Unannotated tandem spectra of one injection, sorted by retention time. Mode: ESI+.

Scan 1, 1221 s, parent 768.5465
184.073: 999
709.423: 199
655.123: 101
341.143: 74
531.404: 69
279.808: 62
536.948: 62
511.973: 55

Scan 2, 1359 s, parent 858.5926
184.073: 999
207.998: 279
673.515: 161
651.531: 95
623.468: 40
771.491: 38
185.076: 29

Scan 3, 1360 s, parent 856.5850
184.073: 999
673.510: 233
797.504: 180
856.576: 120
623.485: 87
672.507: 52
651.532: 37
146.981: 31
624.478: 26
671.502: 24
597.440: 22
625.505: 21
805.026: 20

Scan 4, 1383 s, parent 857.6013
207.999: 999
184.073: 841
771.485: 600
673.520: 449
651.526: 192
844.400: 71
275.244: 70
526.698: 69
146.951: 65
122.969: 62
127.865: 59
193.917: 58
153.969: 56
220.983: 55
165.114: 49

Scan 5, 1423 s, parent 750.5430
386.278: 999
387.280: 780
385.273: 502
365.265: 198
364.261: 154
366.272: 81
400.416: 72
561.615: 63
342.096: 61
151.107: 57
493.416: 57
508.900: 56
426.805: 55
243.043: 55
324.933: 55
178.033: 52
473.357: 52
482.018: 51
225.261: 51
576.600: 49
225.278: 47

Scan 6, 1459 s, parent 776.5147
635.500: 999
733.478: 504
164.008: 424
776.518: 406
613.520: 170
120.966: 88
653.520: 36
184.075: 26
386.272: 20

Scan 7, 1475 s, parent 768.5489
627.535: 999
184.074: 488
709.543: 30

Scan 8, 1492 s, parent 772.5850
674.520: 999
184.073: 957
652.542: 275
729.477: 139
144.066: 49
261.946: 45
435.264: 44
589.642: 43
134.160: 38
270.854: 37
222.905: 36

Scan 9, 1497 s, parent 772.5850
674.520: 999
652.540: 277
184.073: 220
120.966: 25
729.479: 22

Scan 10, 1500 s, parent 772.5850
674.521: 999
184.074: 226
652.542: 206
729.480: 30
651.502: 28
120.966: 27
713.499: 23

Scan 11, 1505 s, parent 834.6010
651.523: 999
775.515: 813
184.073: 445
650.519: 240
146.982: 166
774.512: 116
629.542: 103
649.515: 91
628.538: 27

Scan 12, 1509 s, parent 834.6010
651.523: 999
775.515: 793
834.589: 604
184.073: 328
650.519: 242
146.982: 158
774.512: 110
629.542: 99
649.516: 95
628.537: 25

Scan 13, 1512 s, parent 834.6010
651.523: 999
775.515: 777
184.073: 734
834.590: 640
650.519: 226
146.982: 158
629.542: 106
774.513: 102
649.515: 102
207.998: 25
628.541: 24

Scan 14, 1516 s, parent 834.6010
184.073: 999
651.527: 415
775.518: 327
834.596: 319
146.982: 86
650.521: 68
207.999: 47
629.547: 46
649.519: 43
774.510: 31

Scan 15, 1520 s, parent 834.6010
184.073: 999
651.532: 305
775.523: 249
834.598: 239
146.982: 99
629.549: 60
649.512: 32
207.998: 25

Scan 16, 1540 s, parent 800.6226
800.634: 999
184.073: 964
628.517: 40
627.496: 31
485.198: 21
257.297: 19

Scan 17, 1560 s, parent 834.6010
184.073: 999
651.533: 527
775.524: 431
834.600: 417
146.981: 167
207.998: 163
629.546: 117
133.085: 60
649.521: 53
582.343: 25
128.083: 25
170.018: 24
273.139: 24
217.095: 24
752.377: 23
374.145: 23
298.159: 23
110.124: 22
116.982: 21

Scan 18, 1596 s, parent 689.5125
689.513: 999
337.275: 135
353.245: 111
359.258: 65
405.115: 53
409.272: 52
177.941: 45
446.671: 44
471.786: 44
129.968: 44
429.806: 40
113.925: 37

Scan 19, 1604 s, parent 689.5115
689.512: 999
339.289: 127
351.230: 117
407.257: 50
163.980: 25
381.006: 24
571.244: 23
580.695: 22
356.739: 22
627.519: 22
591.549: 20
297.881: 19
227.985: 18

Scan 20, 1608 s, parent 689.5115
689.512: 999
339.290: 125
351.230: 122
407.254: 60
361.272: 28
309.279: 28
117.961: 17
310.280: 17
397.016: 15
215.782: 14
570.828: 13
116.946: 13
280.019: 13

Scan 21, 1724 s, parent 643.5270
551.300: 999
495.221: 705
607.381: 411
496.250: 372
639.438: 310
552.310: 242
553.310: 217
608.379: 207
568.338: 164
439.168: 159
625.416: 139
554.302: 138
396.484: 134
479.188: 131
459.179: 115
367.333: 100
603.326: 98
591.330: 98
388.277: 95
598.365: 95
128.164: 93
305.794: 91
347.720: 91
110.121: 91
265.068: 91
341.417: 87
136.953: 76

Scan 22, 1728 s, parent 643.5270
551.296: 999
607.374: 528
495.219: 504
496.241: 378
638.435: 262
550.278: 256
640.448: 245
494.225: 221
538.286: 206
439.190: 196
448.943: 188
349.667: 165
188.959: 161
361.260: 160
127.143: 158
296.903: 149
355.968: 148
122.867: 144
102.953: 141

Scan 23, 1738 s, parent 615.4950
495.230: 999
551.311: 704
497.225: 301
581.344: 264
423.732: 263
439.145: 246
526.166: 230
181.824: 225
154.887: 221
322.871: 214
135.908: 213
196.863: 210
435.707: 201
294.061: 199
128.963: 194
388.747: 194
132.163: 186

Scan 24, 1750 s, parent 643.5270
495.232: 999
552.299: 545
496.219: 491
608.369: 442
330.874: 346
463.726: 298
550.297: 288
423.110: 283
551.292: 283
625.408: 273
482.275: 269
178.831: 251
450.132: 240
607.254: 230
456.748: 212

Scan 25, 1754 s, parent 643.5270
495.230: 999
607.373: 550
551.293: 441
496.235: 392
639.424: 366
640.443: 357
553.296: 276
552.300: 245
497.240: 225
624.403: 207
608.395: 205
322.951: 192
324.756: 187
592.354: 184
549.995: 178
207.043: 175
276.087: 172
550.250: 172
437.182: 166
512.088: 147

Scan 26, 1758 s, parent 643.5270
551.302: 999
607.384: 970
608.373: 870
496.226: 555
640.453: 445
419.305: 426
552.307: 409
101.950: 409
321.000: 369
128.053: 367
335.066: 349
324.870: 349
121.038: 348
238.828: 347
137.039: 339

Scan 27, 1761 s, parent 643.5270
607.374: 999
551.306: 535
552.288: 358
597.367: 307
496.222: 296
495.253: 248
598.375: 224
343.349: 193
141.978: 176
145.059: 171
598.609: 166
546.277: 161
365.658: 156
239.224: 142

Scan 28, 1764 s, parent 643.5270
495.227: 999
552.300: 792
551.332: 371
497.246: 360
496.206: 321
639.435: 310
456.974: 295
567.310: 278
327.889: 260
604.206: 246
382.172: 242
441.802: 241
639.792: 227
486.907: 222

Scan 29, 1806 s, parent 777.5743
654.617: 999
495.245: 107
607.365: 91
496.231: 90
551.299: 80
711.540: 68
143.855: 50
497.219: 46
718.159: 45
536.794: 44
552.329: 43
593.502: 42
733.615: 40
676.370: 39
660.939: 37
442.683: 37
246.137: 36
474.281: 35
564.645: 35
439.180: 35
194.817: 33
155.047: 32
528.880: 32
210.091: 32
219.950: 29

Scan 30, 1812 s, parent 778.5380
654.616: 999
495.219: 227
607.374: 188
552.310: 136
496.237: 135
608.372: 89
693.398: 80
497.217: 75
554.053: 73
545.563: 73
122.064: 68
576.386: 68
387.467: 68
298.347: 67
259.801: 63
139.175: 63
599.406: 61
509.590: 60
664.694: 59
494.401: 59
157.954: 57
475.239: 56
407.280: 53

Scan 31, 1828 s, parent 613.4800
264.268: 999
265.272: 707
551.306: 104
607.375: 100
552.312: 83
357.066: 78
608.386: 58
565.073: 51
358.068: 51
494.220: 49
496.227: 44
111.870: 40
484.652: 39
499.766: 38
352.389: 38
133.167: 38
144.181: 36
199.037: 34
504.400: 33

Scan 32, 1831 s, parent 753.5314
495.243: 999
711.560: 972
468.722: 641
320.659: 625
223.245: 596
494.206: 588
140.959: 552
343.062: 551
188.872: 550
479.195: 550
734.803: 541
664.471: 528
608.152: 519
744.946: 499
144.827: 490
172.122: 486
155.812: 482
105.089: 470

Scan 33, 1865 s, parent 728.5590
652.599: 999
197.081: 780
496.228: 230
551.282: 220
198.084: 213
552.300: 175
425.468: 108
441.258: 97
468.127: 92
502.710: 92
132.079: 92
100.053: 82
546.689: 80

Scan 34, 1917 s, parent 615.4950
264.269: 999
265.272: 716
495.237: 33
608.373: 30
607.383: 27
133.086: 24
369.398: 22

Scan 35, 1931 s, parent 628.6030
264.269: 999
495.234: 832
262.252: 617
133.086: 530
551.306: 330
282.281: 204
415.248: 185
552.292: 160
608.370: 154
496.240: 148
107.013: 146
451.890: 137
387.427: 135
604.313: 132
510.324: 127
360.276: 122
177.852: 122

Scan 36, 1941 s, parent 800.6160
607.373: 999
495.235: 711
551.303: 531
178.862: 344
529.154: 279
440.803: 264
791.345: 258
562.407: 257
195.047: 251
309.667: 249
595.831: 248
760.618: 248
340.913: 247
319.998: 243
398.708: 237
327.668: 231
184.971: 221

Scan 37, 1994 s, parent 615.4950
495.229: 999
552.320: 644
133.086: 559
551.293: 401
496.216: 382
186.790: 381
301.099: 374
602.708: 281
217.014: 276
116.145: 254
214.821: 253
242.751: 249
285.183: 247
164.126: 239
218.747: 239
124.883: 231

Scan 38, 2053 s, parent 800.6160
495.227: 999
551.296: 719
496.240: 605
675.628: 364
579.938: 357
457.298: 353
416.828: 347
178.803: 346
219.036: 316
225.023: 303
109.960: 298

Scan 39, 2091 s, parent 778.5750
507.441: 999
521.456: 357
535.471: 287
533.458: 154
519.442: 148
547.473: 145
493.425: 134
505.429: 107
575.497: 92
479.412: 86
219.211: 74
481.430: 65
495.241: 64
551.310: 63
552.326: 57
561.485: 52
626.897: 51
223.764: 49
553.977: 48
191.177: 48
592.857: 47
156.037: 46
172.167: 46
407.922: 45

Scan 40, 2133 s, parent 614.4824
133.086: 999
495.232: 460
193.059: 409
599.456: 396
503.313: 376
134.173: 374
575.029: 368
200.998: 352
137.927: 348
575.469: 344
313.707: 341
124.993: 337
552.156: 336

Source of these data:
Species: Mus musculus
Mass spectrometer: LTQ Orbitrap Velos
Material: liver
Method: positive mode HCD, inclusion list short gradient
Project: MetaboLights MTBLS462 - GNPS Lipid Data Analyzer: Novel lipid species and identification of regio-isomeric lipid species (HCD characterization and regioisomer detection)
